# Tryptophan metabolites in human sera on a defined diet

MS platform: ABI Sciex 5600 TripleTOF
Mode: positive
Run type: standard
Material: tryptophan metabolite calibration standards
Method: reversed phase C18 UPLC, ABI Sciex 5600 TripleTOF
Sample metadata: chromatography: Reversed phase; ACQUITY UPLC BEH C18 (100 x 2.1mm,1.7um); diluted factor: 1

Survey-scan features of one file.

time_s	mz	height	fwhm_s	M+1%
888	168.091	1.6e2	16	-
888	129.066	1.6e2	16	-
888	213.171	1.6e2	25	-
888	193.105	1.6e2	37	-
888	138.141	1.5e2	16	-
888	137.076	1.4e2	14	-
888	355.339	1.4e2	23	-
888	163.092	1.4e2	21	-
888	174.100	1.3e2	87	-
888	240.224	1.2e2	32	-
888	140.107	1.2e2	18	-
888	317.149	1.1e2	21	-
888	249.142	1.0e2	41	-
888	107.095	9.5e1	57	-
888	90.984	9.2e1	64	-
888	165.108	9.2e1	23	-
888	139.089	7.6e1	9	-
890	383.347	2.4e2	18	-
890	139.125	1.9e2	16	-
890	103.965	1.8e2	44	-
890	140.082	1.7e2	18	-
890	130.978	1.5e2	69	-
890	112.966	1.3e2	23	-
890	102.100	1.3e2	41	-
890	225.139	1.3e2	28	-
890	153.072	1.3e2	9	-
890	179.126	1.2e2	18	-
890	123.092	1.2e2	14	-
890	151.128	1.1e2	11	-
890	88.119	1.1e2	28	-
890	102.137	1.1e2	14	-
890	221.213	1.0e2	28	-
890	121.040	9.6e1	64	-
890	116.154	9.3e1	57	-
890	170.110	8.9e1	30	-
890	135.093	8.7e1	18	-
890	81.076	8.6e1	16	-
890	117.081	8.0e1	16	-
890	99.053	7.0e1	30	-
890	64.010	6.2e1	21	-
890	93.077	6.0e1	11	-
890	177.181	5.8e1	18	-
890	95.057	5.5e1	21	-
892	300.182	2.4e2	14	-
892	228.258	1.7e2	12	-
892	420.375	1.7e2	60	-
892	285.313	1.3e2	18	-
892	241.134	1.0e2	18	-
892	291.191	9.4e1	25	-
892	277.216	6.7e1	18	-
892	207.120	5.9e1	18	-
895	138.993	1.9e2	30	-
895	113.143	1.8e2	62	-
895	220.138	1.6e2	18	-
895	128.969	1.3e2	9	-
895	185.006	1.2e2	16	-
895	183.120	1.0e2	21	-
895	224.094	1.0e2	41	-
895	110.018	8.6e1	30	-
895	171.165	7.9e1	25	-
895	158.132	5.9e1	18	-
895	133.115	5.5e1	21	-
897	235.196	2.5e2	16	-
897	255.229	2.4e2	16	-
897	365.182	2.3e2	23	-
897	341.139	2.2e2	18	-
897	343.176	2.0e2	21	-
897	385.232	1.9e2	28	-
897	156.136	1.8e2	16	-
897	367.219	1.8e2	21	-
897	401.351	1.7e2	18	-
897	281.087	1.6e2	14	-
897	327.120	1.5e2	34	-
897	302.179	1.3e2	53	-
897	178.141	1.2e2	28	-
897	425.272	1.1e2	23	-
897	375.336	1.1e2	14	-
897	237.193	1.0e2	18	-
897	91.018	9.9e1	39	-
897	127.973	8.3e1	46	-
897	266.180	8.1e1	16	-
897	109.075	7.6e1	21	-
897	179.163	7.4e1	14	-
904	253.247	1.8e2	28	-
904	111.090	9.7e1	28	-
904	293.208	9.6e1	32	-
904	229.242	8.6e1	23	-
904	132.078	7.7e1	25	-
904	56.968	5.1e1	28	-
906	427.299	2.2e2	30	-
906	237.139	2.2e2	30	-
906	185.138	1.9e2	18	-
906	311.186	1.8e2	30	-
906	253.134	1.6e2	23	-
906	291.264	1.5e2	14	-
906	209.139	1.3e2	23	-
906	235.126	1.2e2	16	-
906	283.149	1.2e2	16	-
906	339.186	1.1e2	18	-
906	175.166	1.0e2	48	-
906	158.099	1.0e2	53	-
906	140.989	8.9e1	23	-
906	121.076	8.0e1	37	-
906	172.116	7.8e1	14	-
909	473.407	1.2e2	34	-
909	174.098	1.0e2	46	-
911	245.110	1.7e2	9	-
911	351.349	1.2e2	21	-
911	147.129	1.1e2	32	-
911	133.943	8.3e1	57	-
911	214.137	7.8e1	21	-
913	247.272	2.4e2	18	-
913	251.211	2.3e2	32	-
913	341.347	2.1e2	25	-
913	223.090	1.9e2	37	-
913	128.972	1.7e2	39	-
913	356.343	1.4e2	78	-
913	273.140	1.3e2	25	-
913	329.198	1.1e2	14	-
913	255.152	1.0e2	32	-
913	196.125	1.0e2	23	-
913	153.143	8.8e1	41	-
913	251.122	8.5e1	18	-
913	229.168	8.3e1	18	-
913	81.058	8.2e1	69	-
913	148.104	8.0e1	46	-
913	185.174	7.2e1	32	-
913	177.111	7.1e1	21	-
913	80.948	6.5e1	18	-
913	186.243	6.3e1	14	-
913	166.104	5.9e1	39	-
915	215.150	2.0e2	37	-
915	138.992	1.8e2	39	-
915	273.200	1.7e2	41	-
915	393.260	1.6e2	39	-
915	266.205	1.3e2	23	-
915	265.174	1.2e2	39	-
915	443.393	1.1e2	41	-
915	277.177	1.1e2	76	-
915	199.190	9.8e1	18	-
915	144.012	9.6e1	97	-
915	130.172	8.4e1	11	-
915	221.213	8.4e1	21	-
918	295.188	2.4e2	87	-
918	193.144	1.8e2	48	-
918	243.913	1.5e2	28	-
918	197.103	1.4e2	37	-
918	280.195	1.3e2	23	-
918	209.103	1.1e2	30	-
918	461.390	1.1e2	18	-
918	197.139	1.1e2	28	-
918	353.200	1.1e2	37	-
918	309.170	1.1e2	12	-
918	223.194	1.0e2	16	-
918	301.113	1.0e2	34	-
918	141.105	8.7e1	18	-
918	200.096	8.3e1	18	-
918	101.069	7.7e1	41	-
918	137.109	6.8e1	28	-
918	110.071	6.5e1	39	-
918	237.251	5.9e1	23	-
920	279.127	2.4e2	71	-
920	271.149	1.7e2	44	-
920	182.982	1.5e2	32	-
920	268.139	1.5e2	18	-
920	267.153	1.4e2	30	-
920	123.093	1.2e2	37	-
920	178.178	1.2e2	37	-
920	141.009	1.2e2	62	-
920	326.418	1.1e2	12	-
920	105.963	1.1e2	34	-
920	266.184	1.1e2	23	-
920	240.121	1.0e2	18	-
920	144.080	8.5e1	48	-
920	255.731	7.8e1	16	-
920	137.127	7.6e1	44	-
920	133.113	7.0e1	30	-
922	338.385	2.1e2	30	-
922	341.201	1.6e2	18	-
922	123.065	1.5e2	51	-
922	101.973	1.5e2	41	-
922	109.093	1.4e2	44	-
922	54.036	1.3e2	55	-
922	141.997	1.1e2	90	-
922	281.173	1.0e2	28	-
922	223.157	9.6e1	32	-
922	185.114	8.7e1	18	-
922	313.312	8.1e1	30	-
922	134.085	6.9e1	21	-
922	141.973	6.3e1	18	-
922	159.129	5.5e1	14	-
925	123.056	6.7e1	32	-
927	371.363	2.0e2	48	-
927	70.997	1.9e2	23	-
927	425.269	1.9e2	23	-
927	85.947	1.7e2	60	-
927	85.002	1.4e2	60	-
927	311.186	1.4e2	25	-
927	262.181	1.4e2	28	-
927	371.209	1.2e2	25	-
